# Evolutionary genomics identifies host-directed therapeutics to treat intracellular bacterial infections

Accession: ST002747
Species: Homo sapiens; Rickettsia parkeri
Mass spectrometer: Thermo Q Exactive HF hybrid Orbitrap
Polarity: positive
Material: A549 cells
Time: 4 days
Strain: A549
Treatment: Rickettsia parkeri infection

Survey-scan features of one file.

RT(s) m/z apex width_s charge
418 759.2231 7.6e5 4 1
419 850.6690 7.1e6 6 1
419 900.7177 3.1e6 7 1
419 620.5962 1.5e6 5 -
419 1144.0083 1.1e6 3 1
419 813.7562 9.3e5 3 -
419 591.4964 8.6e6 4 1
419 845.6726 6.4e6 8 -
419 782.6511 4.4e6 6 1
419 820.6566 3.2e6 5 1
419 788.6156 2.0e6 18 -
419 1160.0025 1.4e6 3 1
419 596.5980 1.4e6 5 1
419 607.4704 1.2e6 4 -
419 625.5174 8.6e5 4 -
419 771.6392 8.4e5 4 -
420 918.6951 8.2e6 6 1
420 818.6862 5.6e6 3 1
420 822.6397 2.6e6 6 1
420 732.5539 1.8e6 12 1
420 944.7105 1.4e6 9 -
420 658.5777 1.1e6 6 1
420 638.6063 7.9e5 6 -
420 629.5508 1.0e7 5 1
420 651.5322 3.3e6 4 1
420 620.5620 3.0e6 5 1
420 551.5034 2.6e6 3 1
420 387.2894 1.5e6 5 -
420 1170.0245 1.5e6 3 1
421 1186.0185 3.8e6 3 1
421 611.5406 1.8e6 5 -
421 817.6831 8.1e6 2 -
421 596.5336 1.5e6 6 -
421 1181.0633 1.3e6 3 1
422 758.6032 6.0e6 12 1
422 798.6011 3.4e6 6 1
422 871.6895 2.8e6 8 -
422 655.5663 1.2e6 6 1
422 794.6083 8.8e5 7 -
422 633.4861 5.1e6 6 1
422 672.5920 4.1e6 5 1
422 825.6203 2.4e6 5 1
422 926.7321 1.2e6 7 -
422 1122.7868 1.1e6 5 1
422 682.6351 1.1e6 7 -
422 718.6348 7.9e5 5 -
422 1212.0346 9.0e6 4 1
422 690.6031 5.7e6 5 1
422 665.5820 4.7e6 4 -
422 595.5297 3.9e6 5 -
422 1207.0793 3.7e6 4 1
422 314.2770 2.5e6 6 -
422 696.6502 2.3e6 5 1
422 746.6665 2.1e6 5 1
422 651.5768 1.5e6 5 -
422 1257.0961 1.5e6 3 -
422 301.7970 1.3e6 2 -
422 626.5722 1.2e6 3 1
422 732.6506 1.1e6 4 -
423 645.5458 8.4e6 4 1
423 1262.0498 4.3e6 4 1
423 683.5018 5.4e6 5 1
423 824.6162 4.0e6 6 -
423 361.2738 3.1e6 5 1
423 287.2368 1.2e6 5 -
423 236.1676 1.0e6 11 -
423 868.6022 8.8e5 4 -
424 688.5879 8.7e6 6 1
424 650.5724 3.8e6 5 -
424 890.6611 2.9e6 9 1
424 627.5359 1.6e6 4 1
424 854.6933 1.5e6 5 -
424 632.5984 1.2e6 5 -
424 693.5438 1.2e6 6 1
424 1312.0670 1.2e6 3 1
424 1258.0982 9.9e5 4 1
424 367.3207 9.5e5 7 -
424 269.2263 9.1e5 5 -
424 664.6268 8.7e5 4 1
424 652.5848 8.1e5 6 -
424 664.6233 8.1e5 6 1
424 692.6113 7.9e5 5 -
424 808.6638 6.2e6 6 1
424 1238.0502 5.0e6 5 1
424 748.5856 5.0e6 5 1
424 837.6825 4.4e6 6 -
424 838.6743 2.8e6 4 -
424 848.6620 2.5e6 5 1
424 744.5908 2.4e6 14 -
424 1182.7933 2.3e6 6 1
424 1233.0944 1.9e6 3 1
424 646.6131 1.2e6 4 -
424 665.4604 7.8e5 5 -
425 680.4810 3.9e6 20 1
425 553.5196 3.7e6 5 1
425 604.5379 3.3e6 7 -
425 311.2580 2.2e6 8 1
425 535.5087 1.8e6 4 -
425 570.5464 1.8e6 3 1
425 553.5751 1.7e6 5 1
